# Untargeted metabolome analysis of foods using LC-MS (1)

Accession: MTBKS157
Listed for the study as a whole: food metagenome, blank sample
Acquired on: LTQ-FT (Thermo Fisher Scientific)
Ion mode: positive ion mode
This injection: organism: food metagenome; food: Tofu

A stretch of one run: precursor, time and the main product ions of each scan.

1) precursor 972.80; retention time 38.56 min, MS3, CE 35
- 938.156 | 100,
- 943.903 | 79,
- 881.984 | 71,
- 927.393 | 71,
- 959.790 | 61,
- 955.127 | 48,
- 945.831 | 45,
- 943.044 | 44,
- 588.870 | 42,
- 934.584 | 38,
- 948.748 | 37,
- 913.468 | 35,
- 938.824 | 35,
- 710.098 | 34,
- 933.780 | 30,
- 956.412 | 30,
- 646.124 | 29,
- 865.791 | 28

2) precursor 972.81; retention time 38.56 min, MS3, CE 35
- 960.287 | 100,
- 945.435 | 84,
- 939.710 | 80,
- 955.985 | 74,
- 938.066 | 65,
- 924.411 | 62,
- 917.352 | 56,
- 935.553 | 56,
- 930.630 | 48,
- 929.763 | 41,
- 941.485 | 38,
- 904.729 | 35,
- 846.430 | 29,
- 932.056 | 29,
- 918.882 | 28,
- 710.370 | 26,
- 938.919 | 21,
- 860.122 | 20

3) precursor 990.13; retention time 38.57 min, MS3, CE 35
- 945.340 | 100,
- 962.438 | 91,
- 966.220 | 87,
- 959.731 | 73,
- 876.321 | 73,
- 932.304 | 72,
- 589.400 | 66,
- 971.756 | 66,
- 923.494 | 62,
- 958.686 | 62,
- 963.645 | 55,
- 949.546 | 54,
- 934.667 | 52,
- 930.193 | 51,
- 924.709 | 50,
- 815.901 | 42,
- 908.404 | 41,
- 645.003 | 39

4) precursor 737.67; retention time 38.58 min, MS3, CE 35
- 485.557 | 100,
- 691.076 | 42,
- 710.693 | 16,
- 600.257 | 16,
- 647.456 | 14,
- 665.308 | 14,
- 682.381 | 13,
- 671.756 | 13,
- 675.896 | 13,
- 687.266 | 12,
- 668.196 | 12,
- 681.088 | 11,
- 476.951 | 11,
- 518.377 | 10,
- 661.832 | 10,
- 697.050 | 10,
- 713.473 | 9,
- 723.512 | 9

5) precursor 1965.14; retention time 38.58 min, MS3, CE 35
- 1925.356 | 100,
- 1934.913 | 39,
- 1948.954 | 32,
- 1855.818 | 28,
- 1946.086 | 14,
- 1955.243 | 13,
- 1929.136 | 11,
- 1937.150 | 11,
- 1880.869 | 10,
- 1911.398 | 9,
- 1912.607 | 8,
- 1958.671 | 8,
- 1943.772 | 7,
- 1804.568 | 7,
- 1896.510 | 6,
- 1890.889 | 6,
- 1662.729 | 6,
- 1920.217 | 5

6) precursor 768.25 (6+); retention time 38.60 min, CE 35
- 737.702 | 100,
- 885.091 | 31,
- 1986.637 | 7,
- 1999.826 | 6,
- 1963.719 | 5,
- 734.772 | 5,
- 863.592 | 5,
- 1974.687 | 4,
- 1933.873 | 4

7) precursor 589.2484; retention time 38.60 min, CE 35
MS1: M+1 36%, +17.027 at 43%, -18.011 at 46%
- 543.006 | 100,
- 319.087 | 31,
- 571.266 | 30,
- 456.875 | 28,
- 411.121 | 13,
- 393.109 | 8,
- 283.247 | 8,
- 381.364 | 7,
- 499.095 | 7,
- 553.005 | 6,
- 506.748 | 6,
- 537.952 | 6,
- 459.259 | 6,
- 416.320 | 5,
- 512.963 | 5,
- 380.764 | 5,
- 439.275 | 5,
- 558.219 | 4

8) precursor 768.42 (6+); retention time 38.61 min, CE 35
- 737.714 | 100,
- 885.196 | 29,
- 839.683 | 6,
- 734.840 | 5

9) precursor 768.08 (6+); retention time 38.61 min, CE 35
- 737.671 | 100,
- 884.928 | 29,
- 1995.088 | 7,
- 1910.649 | 5,
- 734.871 | 5,
- 1940.852 | 5,
- 863.554 | 5

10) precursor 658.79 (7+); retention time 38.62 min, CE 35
- 632.474 | 100,
- 737.666 | 69,
- 1994.172 | 21,
- 1951.265 | 13,
- 1918.637 | 7,
- 1900.790 | 5,
- 1959.710 | 5,
- 1990.292 | 4

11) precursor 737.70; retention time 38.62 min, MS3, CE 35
- 485.685 | 100,
- 665.418 | 49,
- 710.421 | 47,
- 682.398 | 28,
- 707.004 | 18,
- 647.458 | 18,
- 691.372 | 17,
- 668.713 | 16,
- 436.815 | 16,
- 714.972 | 15,
- 639.543 | 15,
- 721.601 | 13,
- 700.064 | 13,
- 644.619 | 11,
- 445.376 | 11,
- 728.154 | 11,
- 697.474 | 10,
- 678.869 | 10

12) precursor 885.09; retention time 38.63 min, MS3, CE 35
- 863.793 | 100,
- 485.424 | 46,
- 859.325 | 34,
- 834.627 | 29,
- 774.294 | 14,
- 839.857 | 8,
- 732.371 | 8,
- 744.311 | 8,
- 814.204 | 7,
- 873.719 | 7,
- 849.960 | 7,
- 486.253 | 6,
- 854.967 | 6,
- 852.055 | 5,
- 769.235 | 5,
- 856.871 | 5,
- 744.933 | 5

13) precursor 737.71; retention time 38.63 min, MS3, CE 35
- 485.521 | 100,
- 486.488 | 23,
- 700.425 | 22,
- 704.794 | 15,
- 672.278 | 15,
- 651.864 | 14,
- 697.904 | 14,
- 728.897 | 12,
- 647.547 | 12,
- 682.066 | 9,
- 710.453 | 9,
- 518.454 | 8,
- 629.294 | 8,
- 711.061 | 7,
- 698.934 | 7,
- 649.642 | 7,
- 453.210 | 7,
- 718.658 | 6

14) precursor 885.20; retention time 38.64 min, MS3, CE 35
- 863.650 | 100,
- 485.320 | 45,
- 839.356 | 40,
- 840.030 | 23,
- 834.791 | 16,
- 859.711 | 11,
- 647.392 | 10,
- 858.943 | 10,
- 864.418 | 9,
- 824.285 | 8,
- 801.803 | 8,
- 436.894 | 7,
- 836.287 | 6,
- 856.519 | 6,
- 872.539 | 6,
- 632.971 | 6,
- 828.133 | 6,
- 537.932 | 5

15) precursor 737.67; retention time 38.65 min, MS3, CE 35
- 485.360 | 100,
- 718.486 | 37,
- 486.058 | 28,
- 691.006 | 23,
- 664.999 | 17,
- 518.486 | 17,
- 710.361 | 14,
- 645.751 | 12,
- 436.951 | 12,
- 707.147 | 12,
- 476.971 | 12,
- 719.652 | 11,
- 356.291 | 11,
- 685.381 | 10,
- 682.435 | 10,
- 638.544 | 9,
- 681.734 | 9,
- 647.615 | 9

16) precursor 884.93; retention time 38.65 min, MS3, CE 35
- 863.658 | 100,
- 485.645 | 23,
- 873.863 | 11,
- 838.830 | 10,
- 859.284 | 9,
- 872.627 | 9,
- 840.007 | 7,
- 833.030 | 6,
- 856.542 | 6,
- 835.607 | 5,
- 793.282 | 5,
- 864.714 | 4,
- 851.377 | 4,
- 719.198 | 4

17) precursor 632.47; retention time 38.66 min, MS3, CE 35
- 485.560 | 100,
- 587.863 | 54,
- 592.743 | 29,
- 518.635 | 21,
- 619.442 | 21,
- 590.934 | 21,
- 615.627 | 19,
- 535.071 | 19,
- 597.444 | 15,
- 589.613 | 12,
- 593.834 | 11,
- 598.697 | 9,
- 584.585 | 8,
- 379.971 | 8,
- 616.505 | 8,
- 550.468 | 8,
- 591.865 | 7,
- 477.139 | 6

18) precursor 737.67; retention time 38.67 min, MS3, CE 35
- 485.646 | 100,
- 718.416 | 58,
- 726.447 | 47,
- 728.560 | 36,
- 665.088 | 32,
- 647.619 | 23,
- 436.961 | 20,
- 723.441 | 20,
- 606.140 | 20,
- 486.932 | 15,
- 518.450 | 15,
- 676.782 | 15,
- 419.195 | 14,
- 476.571 | 14,
- 698.337 | 13,
- 691.043 | 13,
- 707.381 | 13,
- 725.608 | 12

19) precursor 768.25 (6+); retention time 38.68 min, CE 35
- 737.744 | 100,
- 885.009 | 38,
- 1950.820 | 10,
- 1936.770 | 9,
- 863.786 | 8,
- 1989.776 | 8,
- 1957.414 | 7,
- 1901.150 | 6,
- 881.504 | 5,
- 1911.483 | 5,
- 738.792 | 5,
- 1984.856 | 4

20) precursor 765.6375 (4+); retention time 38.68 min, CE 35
- 919.039 | 100,
- 714.734 | 96,
- 743.523 | 89,
- 1923.369 | 87,
- 1914.426 | 43,
- 1967.570 | 39,
- 689.528 | 30,
- 843.263 | 30,
- 886.091 | 25,
- 1996.670 | 24,
- 739.171 | 21,
- 753.113 | 20,
- 952.775 | 19,
- 1913.290 | 18,
- 1865.304 | 17,
- 710.417 | 15,
- 909.681 | 13,
- 1968.195 | 11

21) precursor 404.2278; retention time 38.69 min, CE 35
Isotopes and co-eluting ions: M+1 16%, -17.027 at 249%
- 363.134 | 100,
- 386.806 | 39,
- 274.779 | 30,
- 224.869 | 21,
- 368.187 | 17,
- 380.813 | 15,
- 362.035 | 12,
- 173.166 | 12,
- 345.021 | 9,
- 207.017 | 8,
- 257.148 | 7,
- 368.825 | 6,
- 155.940 | 5,
- 323.246 | 5,
- 299.272 | 5,
- 356.139 | 5,
- 372.257 | 5,
- 288.038 | 4

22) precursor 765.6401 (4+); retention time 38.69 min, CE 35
- 919.271 | 100,
- 714.883 | 83,
- 689.532 | 57,
- 743.548 | 53,
- 885.990 | 29,
- 952.727 | 21,
- 739.248 | 20,
- 843.650 | 18,
- 1915.859 | 18,
- 1993.013 | 15,
- 913.265 | 14,
- 710.388 | 13,
- 1922.760 | 11,
- 1990.583 | 10,
- 1965.871 | 10,
- 666.681 | 8,
- 946.945 | 7,
- 753.155 | 7

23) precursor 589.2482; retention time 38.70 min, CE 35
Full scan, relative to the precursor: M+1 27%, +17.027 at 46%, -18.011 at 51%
- 318.976 | 100,
- 459.247 | 95,
- 543.214 | 87,
- 570.918 | 84,
- 580.468 | 52,
- 552.648 | 44,
- 460.408 | 38,
- 512.902 | 36,
- 458.209 | 36,
- 427.171 | 34,
- 542.548 | 30,
- 551.384 | 28,
- 569.807 | 25,
- 540.783 | 24,
- 545.376 | 22,
- 571.876 | 22,
- 527.539 | 21,
- 529.372 | 20

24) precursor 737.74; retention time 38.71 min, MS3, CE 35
- 485.303 | 100,
- 485.999 | 39,
- 691.175 | 36,
- 704.930 | 26,
- 710.493 | 25,
- 700.111 | 21,
- 697.243 | 18,
- 726.405 | 18,
- 676.355 | 16,
- 568.018 | 15,
- 518.454 | 13,
- 729.132 | 12,
- 647.641 | 11,
- 701.869 | 11,
- 719.082 | 10,
- 687.746 | 10,
- 665.539 | 10,
- 685.641 | 9

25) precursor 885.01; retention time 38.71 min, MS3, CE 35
- 863.797 | 100,
- 859.564 | 41,
- 774.235 | 31,
- 485.619 | 24,
- 839.302 | 24,
- 839.959 | 20,
- 872.655 | 19,
- 806.064 | 16,
- 771.677 | 15,
- 870.278 | 14,
- 665.036 | 11,
- 836.445 | 10,
- 689.492 | 10,
- 802.239 | 9,
- 866.565 | 9,
- 379.680 | 9,
- 801.580 | 8,
- 825.541 | 7

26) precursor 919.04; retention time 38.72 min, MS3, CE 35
- 886.522 | 100,
- 905.735 | 92,
- 907.484 | 86,
- 837.874 | 51,
- 898.636 | 46,
- 838.481 | 44,
- 754.283 | 36,
- 453.385 | 34,
- 901.633 | 28,
- 875.309 | 27,
- 744.738 | 27,
- 664.046 | 27,
- 724.343 | 25,
- 821.140 | 24,
- 776.945 | 17,
- 503.534 | 16,
- 339.150 | 15,
- 744.059 | 12

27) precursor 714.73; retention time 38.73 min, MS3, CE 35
- 706.289 | 100,
- 682.617 | 92,
- 689.151 | 81,
- 666.533 | 79,
- 657.018 | 50,
- 693.469 | 47,
- 548.664 | 46,
- 564.821 | 41,
- 595.514 | 34,
- 529.980 | 31,
- 357.479 | 28,
- 423.898 | 28,
- 659.155 | 26,
- 708.896 | 9

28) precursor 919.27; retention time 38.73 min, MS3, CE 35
- 852.003 | 100,
- 886.263 | 58,
- 885.648 | 52,
- 834.540 | 41,
- 872.726 | 35,
- 675.439 | 33,
- 685.799 | 32,
- 795.072 | 29,
- 613.007 | 25,
- 895.299 | 18,
- 442.172 | 12,
- 752.505 | 11,
- 896.567 | 9,
- 361.241 | 9,
- 548.448 | 8

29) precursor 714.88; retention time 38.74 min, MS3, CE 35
- 664.810 | 100,
- 660.684 | 79,
- 662.081 | 47,
- 569.781 | 42,
- 689.852 | 40,
- 695.292 | 37,
- 601.080 | 28,
- 629.582 | 26,
- 614.634 | 26,
- 578.844 | 26,
- 507.036 | 25,
- 485.259 | 25,
- 693.640 | 24,
- 701.878 | 22,
- 619.656 | 21,
- 683.407 | 17,
- 650.802 | 16,
- 628.934 | 16

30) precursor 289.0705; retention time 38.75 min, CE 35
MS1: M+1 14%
- 271.029 | 100

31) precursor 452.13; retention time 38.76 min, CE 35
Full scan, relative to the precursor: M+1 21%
- 442.986 | 100,
- 423.139 | 65,
- 428.079 | 12,
- 404.058 | 8,
- 366.384 | 5,
- 436.305 | 4

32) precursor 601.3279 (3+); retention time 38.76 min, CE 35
- 722.822 | 100,
- 549.049 | 65,
- 796.273 | 44,
- 589.942 | 41,
- 679.285 | 38,
- 499.459 | 38,
- 576.090 | 24,
- 531.310 | 21,
- 723.557 | 19,
- 590.601 | 17,
- 341.246 | 16,
- 563.234 | 13,
- 797.133 | 13,
- 563.960 | 12,
- 706.154 | 12,
- 525.407 | 9,
- 689.446 | 9,
- 680.117 | 8

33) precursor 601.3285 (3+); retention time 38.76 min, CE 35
- 722.721 | 100,
- 499.370 | 40,
- 548.948 | 36,
- 679.212 | 34,
- 531.232 | 27,
- 796.261 | 27,
- 589.781 | 25,
- 563.555 | 23,
- 500.026 | 18,
- 797.060 | 17,
- 723.622 | 11,
- 557.546 | 10,
- 580.884 | 9,
- 341.333 | 9,
- 531.849 | 9,
- 706.285 | 8,
- 549.612 | 8,
- 689.425 | 8

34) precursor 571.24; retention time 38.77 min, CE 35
- 553.116 | 100,
- 535.060 | 37,
- 373.108 | 17,
- 306.980 | 15,
- 355.141 | 12,
- 408.688 | 11,
- 344.266 | 10,
- 246.997 | 9,
- 289.114 | 5,
- 485.665 | 4

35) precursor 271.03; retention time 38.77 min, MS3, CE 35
- 243.044 | 100

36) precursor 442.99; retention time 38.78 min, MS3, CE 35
- 333.480 | 100,
- 394.910 | 16,
- 404.225 | 15,
- 431.328 | 12,
- 366.370 | 7,
- 424.584 | 6,
- 406.311 | 6,
- 398.981 | 5,
- 377.445 | 5,
- 411.839 | 5

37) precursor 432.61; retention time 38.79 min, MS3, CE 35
- 333.355 | 100,
- 404.022 | 36,
- 334.029 | 30,
- 366.360 | 28,
- 420.833 | 23,
- 415.223 | 18,
- 213.079 | 14,
- 337.124 | 12,
- 255.172 | 10,
- 370.332 | 9,
- 404.845 | 9,
- 261.173 | 7,
- 337.898 | 7,
- 387.334 | 7,
- 169.169 | 6,
- 282.979 | 5,
- 360.246 | 5,
- 214.472 | 5

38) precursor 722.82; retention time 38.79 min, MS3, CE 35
- 499.609 | 100,
- 713.697 | 96,
- 500.364 | 47,
- 707.568 | 46,
- 490.475 | 39,
- 714.435 | 29,
- 450.826 | 26,
- 644.483 | 22,
- 546.463 | 21,
- 348.343 | 19,
- 549.157 | 18,
- 303.276 | 17,
- 547.534 | 16,
- 234.972 | 15,
- 692.459 | 14,
- 705.630 | 13,
- 392.836 | 12,
- 469.539 | 12

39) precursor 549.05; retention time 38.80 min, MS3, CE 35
- 540.070 | 100,
- 499.579 | 66,
- 534.591 | 25,
- 451.810 | 23,
- 490.995 | 8,
- 175.152 | 8,
- 471.410 | 7,
- 429.271 | 7,
- 197.287 | 6,
- 501.454 | 5

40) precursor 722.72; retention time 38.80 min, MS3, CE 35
- 499.624 | 100,
- 713.981 | 94,
- 490.842 | 54,
- 469.486 | 35,
- 421.204 | 32,
- 707.549 | 31,
- 692.456 | 31,
- 699.218 | 29,
- 344.340 | 27,
- 705.590 | 24,
- 546.421 | 20,
- 303.268 | 19,
- 452.300 | 17,
- 450.790 | 15,
- 668.612 | 15,
- 486.399 | 15,
- 235.975 | 14,
- 549.491 | 13

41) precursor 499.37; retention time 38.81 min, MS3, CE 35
- 490.480 | 100,
- 413.338 | 61,
- 452.518 | 49,
- 442.908 | 42,
- 483.104 | 41,
- 482.045 | 38,
- 469.421 | 26,
- 175.171 | 25,
- 394.189 | 25,
- 450.969 | 22,
- 323.364 | 17,
- 486.610 | 16,
- 491.551 | 14,
- 324.268 | 13,
- 456.972 | 13,
- 403.435 | 12,
- 421.442 | 12,
- 442.303 | 9

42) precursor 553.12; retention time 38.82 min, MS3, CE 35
- 247.129 | 100,
- 265.193 | 69,
- 535.081 | 60,
- 288.962 | 51,
- 413.308 | 23,
- 271.124 | 20,
- 532.587 | 20,
- 409.086 | 16,
- 228.816 | 15,
- 201.068 | 9,
- 408.465 | 8,
- 493.036 | 6,
- 308.093 | 5,
- 489.428 | 5,
- 373.039 | 4,
- 252.713 | 4

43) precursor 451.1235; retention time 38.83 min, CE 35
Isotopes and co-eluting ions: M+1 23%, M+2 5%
- 442.961 | 100,
- 333.365 | 95,
- 423.069 | 87,
- 288.957 | 74,
- 432.323 | 60,
- 433.138 | 30,
- 331.158 | 26,
- 428.160 | 24,
- 404.197 | 24,
- 270.983 | 13,
- 415.162 | 10,
- 313.242 | 8,
- 341.228 | 8,
- 273.965 | 8,
- 438.290 | 6,
- 394.395 | 6,
- 397.179 | 5,
- 424.395 | 5

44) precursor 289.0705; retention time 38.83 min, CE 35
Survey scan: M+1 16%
- 271.010 | 100

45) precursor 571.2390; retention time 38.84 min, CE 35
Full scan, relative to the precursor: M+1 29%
- 553.011 | 100,
- 534.992 | 60,
- 307.050 | 21,
- 265.150 | 12,
- 288.912 | 7,
- 271.013 | 6,
- 509.406 | 5

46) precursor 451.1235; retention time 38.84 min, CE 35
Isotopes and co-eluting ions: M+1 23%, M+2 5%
- 443.014 | 100,
- 432.708 | 91,
- 423.156 | 72,
- 333.373 | 50,
- 428.167 | 14,
- 443.921 | 12,
- 331.083 | 12,
- 290.119 | 8,
- 289.092 | 8,
- 434.092 | 8,
- 334.150 | 7,
- 415.120 | 6,
- 404.014 | 5,
- 332.242 | 4,
- 398.842 | 4

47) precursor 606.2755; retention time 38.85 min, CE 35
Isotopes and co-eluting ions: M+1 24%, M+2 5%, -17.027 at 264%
- 588.650 | 100,
- 570.981 | 83,
- 595.438 | 20,
- 587.252 | 19,
- 553.054 | 16,
- 321.967 | 15,
- 573.175 | 14,
- 500.137 | 13,
- 558.719 | 13,
- 576.692 | 12,
- 451.368 | 9,
- 581.668 | 8,
- 560.080 | 8,
- 535.119 | 7,
- 580.360 | 7,
- 475.463 | 6,
- 547.790 | 6,
- 537.899 | 6

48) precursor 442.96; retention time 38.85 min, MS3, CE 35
- 333.242 | 100,
- 394.504 | 31,
- 424.628 | 24,
- 366.488 | 15,
- 404.158 | 14,
- 431.471 | 8,
- 425.258 | 7,
- 281.080 | 6,
- 326.257 | 6,
- 345.350 | 5

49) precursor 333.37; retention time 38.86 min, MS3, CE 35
- 264.637 | 100,
- 273.820 | 76,
- 324.484 | 43,
- 263.391 | 42,
- 195.073 | 42,
- 174.988 | 28,
- 170.750 | 24,
- 207.626 | 16

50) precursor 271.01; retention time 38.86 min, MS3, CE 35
- 243.023 | 100

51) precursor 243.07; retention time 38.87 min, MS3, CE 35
- 215.165 | 100,
- 148.970 | 74,
- 177.015 | 9

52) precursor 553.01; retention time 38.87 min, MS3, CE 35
- 535.294 | 100,
- 265.234 | 78,
- 517.166 | 74,
- 409.425 | 71,
- 247.125 | 64,
- 485.387 | 58,
- 534.680 | 54,
- 354.974 | 34,
- 477.657 | 32,
- 365.157 | 27,
- 431.458 | 25,
- 491.180 | 23,
- 191.054 | 23,
- 173.194 | 17,
- 422.097 | 16,
- 271.082 | 15,
- 509.557 | 11,
- 154.130 | 10

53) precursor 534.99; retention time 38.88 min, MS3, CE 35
- 517.304 | 100,
- 271.107 | 70,
- 161.361 | 56,
- 373.493 | 55,
- 390.753 | 50,
- 264.944 | 40,
- 516.130 | 30,
- 252.911 | 17,
- 505.108 | 12

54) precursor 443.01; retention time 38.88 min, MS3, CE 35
- 394.593 | 100,
- 333.271 | 68,
- 411.966 | 51,
- 377.887 | 50,
- 404.109 | 48,
- 263.010 | 40,
- 366.443 | 39,
- 420.075 | 28,
- 371.553 | 22,
- 377.208 | 21,
- 385.250 | 15,
- 304.070 | 14,
- 434.415 | 8,
- 368.247 | 6

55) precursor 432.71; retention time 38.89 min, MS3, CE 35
- 333.472 | 100,
- 387.331 | 42,
- 415.162 | 41,
- 404.404 | 35,
- 282.763 | 26,
- 256.168 | 24,
- 255.036 | 22,
- 228.131 | 14,
- 207.230 | 12,
- 115.595 | 9,
- 293.236 | 7,
- 397.325 | 5,
- 342.278 | 5

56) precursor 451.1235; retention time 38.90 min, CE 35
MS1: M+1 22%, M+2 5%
- 442.841 | 100,
- 289.037 | 95,
- 433.190 | 68,
- 422.984 | 66,
- 432.429 | 60,
- 333.399 | 51,
- 330.996 | 40,
- 427.891 | 32,
- 415.044 | 27,
- 404.106 | 15,
- 271.044 | 14,
- 312.999 | 14,
- 397.140 | 10,
- 366.435 | 9,
- 355.103 | 8,
- 341.415 | 7,
- 405.285 | 6,
- 273.730 | 5

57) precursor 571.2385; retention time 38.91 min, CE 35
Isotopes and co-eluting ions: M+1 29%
- 553.142 | 100,
- 535.166 | 71,
- 307.002 | 29,
- 265.229 | 26,
- 552.476 | 18,
- 288.945 | 12,
- 247.162 | 11,
- 270.892 | 11,
- 451.100 | 6,
- 517.165 | 5,
- 406.046 | 5,
- 499.411 | 4

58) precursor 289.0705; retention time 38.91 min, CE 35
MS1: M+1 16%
- 271.018 | 100

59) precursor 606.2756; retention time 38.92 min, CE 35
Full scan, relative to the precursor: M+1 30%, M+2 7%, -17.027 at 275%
- 588.813 | 100,
- 571.056 | 50,
- 559.976 | 24,
- 485.385 | 13,
- 588.022 | 11,
- 545.802 | 11,
- 499.874 | 10,
- 598.075 | 9,
- 486.160 | 7,
- 596.816 | 7,
- 553.428 | 7,
- 550.001 | 7,
- 589.777 | 5,
- 444.102 | 4

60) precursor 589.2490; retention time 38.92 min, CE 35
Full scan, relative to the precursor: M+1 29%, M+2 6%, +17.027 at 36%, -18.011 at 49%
- 427.302 | 100,
- 571.834 | 93,
- 319.181 | 49,
- 580.653 | 49,
- 371.915 | 40,
- 558.409 | 36,
- 428.163 | 35,
- 457.042 | 21,
- 435.150 | 20,
- 461.085 | 19,
- 574.613 | 18,
- 551.789 | 15,
- 211.785 | 12,
- 443.349 | 12,
- 492.281 | 11,
- 470.164 | 11,
- 293.186 | 11,
- 471.062 | 11

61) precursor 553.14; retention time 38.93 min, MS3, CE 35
- 535.036 | 100,
- 265.176 | 47,
- 246.991 | 30,
- 288.964 | 22,
- 516.996 | 19,
- 229.185 | 12,
- 408.825 | 11,
- 270.968 | 11,
- 214.097 | 9,
- 322.269 | 8,
- 203.120 | 8,
- 373.062 | 8,
- 355.050 | 7,
- 377.188 | 7,
- 349.325 | 5,
- 167.629 | 4

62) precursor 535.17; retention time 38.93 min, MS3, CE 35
- 264.896 | 100,
- 247.061 | 55,
- 271.085 | 49,
- 172.760 | 27,
- 519.646 | 26,
- 270.358 | 16,
- 228.954 | 14,
- 516.749 | 13,
- 252.697 | 12,
- 373.136 | 12

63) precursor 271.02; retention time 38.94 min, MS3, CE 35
- 243.075 | 100

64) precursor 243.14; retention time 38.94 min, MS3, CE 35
- 148.973 | 100,
- 215.011 | 94

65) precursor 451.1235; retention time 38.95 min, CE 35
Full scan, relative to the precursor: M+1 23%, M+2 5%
- 442.827 | 100,
- 289.050 | 94,
- 423.021 | 57,
- 331.079 | 43,
- 415.023 | 33,
- 433.395 | 29,
- 271.126 | 21,
- 313.097 | 20,
- 404.783 | 19,
- 355.225 | 10,
- 415.856 | 8,
- 441.493 | 7,
- 435.172 | 6,
- 397.171 | 6,
- 255.112 | 5

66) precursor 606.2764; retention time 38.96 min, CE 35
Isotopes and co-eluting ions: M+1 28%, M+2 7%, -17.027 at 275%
- 570.831 | 100,
- 589.094 | 81,
- 588.454 | 48,
- 553.045 | 27,
- 444.151 | 26,
- 575.231 | 25,
- 485.458 | 23,
- 584.635 | 17,
- 504.713 | 17,
- 587.386 | 15,
- 443.131 | 15,
- 596.729 | 14,
- 504.023 | 14,
- 594.141 | 14,
- 591.041 | 12,
- 486.743 | 11,
- 453.329 | 9,
- 463.994 | 9

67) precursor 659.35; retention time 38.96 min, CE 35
- 632.590 | 100,
- 443.191 | 17,
- 582.639 | 14,
- 607.132 | 13,
- 618.946 | 7,
- 414.969 | 7,
- 565.361 | 5,
- 630.223 | 5

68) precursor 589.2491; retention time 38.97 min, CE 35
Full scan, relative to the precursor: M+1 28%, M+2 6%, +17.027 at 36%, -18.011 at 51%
- 572.056 | 100,
- 513.717 | 90,
- 427.275 | 82,
- 428.333 | 56,
- 528.982 | 56,
- 253.226 | 51,
- 574.420 | 44,
- 460.259 | 40,
- 560.361 | 33,
- 451.989 | 31,
- 544.121 | 30,
- 438.144 | 29,
- 457.283 | 26,
- 551.459 | 26,
- 489.242 | 22,
- 430.248 | 22,
- 566.725 | 20,
- 317.261 | 19

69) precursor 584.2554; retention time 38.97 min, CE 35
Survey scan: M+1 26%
- 404.719 | 100,
- 386.696 | 47,
- 387.345 | 43,
- 242.964 | 33,
- 368.269 | 26,
- 225.014 | 23,
- 518.032 | 16,
- 526.956 | 11,
- 530.948 | 9,
- 561.975 | 9,
- 575.658 | 9,
- 206.973 | 8,
- 368.976 | 5,
- 555.619 | 5,
- 566.859 | 5,
- 514.333 | 5,
- 255.098 | 5,
- 351.154 | 4

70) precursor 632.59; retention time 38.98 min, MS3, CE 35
- 485.525 | 100,
- 622.596 | 59,
- 621.907 | 44,
- 619.065 | 23,
- 486.518 | 22,
- 584.852 | 17,
- 591.173 | 11,
- 455.397 | 11,
- 597.881 | 11,
- 436.954 | 10,
- 617.768 | 9,
- 477.428 | 9,
- 605.719 | 8,
- 518.666 | 8,
- 616.127 | 7,
- 600.179 | 7,
- 285.240 | 7,
- 556.021 | 6

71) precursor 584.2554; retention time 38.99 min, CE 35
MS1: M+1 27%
- 404.765 | 100,
- 387.008 | 78,
- 242.911 | 21,
- 225.012 | 19,
- 368.794 | 16,
- 386.038 | 11,
- 570.090 | 8,
- 206.900 | 6,
- 367.917 | 6,
- 456.818 | 5,
- 351.075 | 5,
- 441.319 | 5,
- 540.354 | 5,
- 566.228 | 5

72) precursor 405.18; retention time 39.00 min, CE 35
- 387.007 | 100,
- 388.123 | 46,
- 396.351 | 21,
- 364.066 | 18,
- 303.846 | 15,
- 290.256 | 12,
- 322.044 | 11,
- 321.215 | 10,
- 356.253 | 8,
- 313.149 | 7,
- 226.025 | 6,
- 157.056 | 5,
- 261.025 | 4,
- 198.804 | 4

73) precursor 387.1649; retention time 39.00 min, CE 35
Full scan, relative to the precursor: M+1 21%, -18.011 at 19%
- 206.957 | 100,
- 224.958 | 67,
- 164.985 | 44,
- 369.112 | 32,
- 161.143 | 16,
- 189.038 | 9,
- 136.967 | 6,
- 351.072 | 6,
- 147.050 | 4

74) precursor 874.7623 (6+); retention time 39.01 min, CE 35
- 1009.910 | 100,
- 1027.338 | 74,
- 1029.195 | 42,
- 1006.154 | 27,
- 1973.484 | 23,
- 1025.490 | 22,
- 1016.846 | 20,
- 1975.941 | 19,
- 1028.481 | 18,
- 838.615 | 17,
- 1911.548 | 16,
- 1023.643 | 13,
- 1235.816 | 11,
- 1001.848 | 11,
- 1010.709 | 9,
- 1021.797 | 9,
- 1012.054 | 9,
- 985.423 | 8
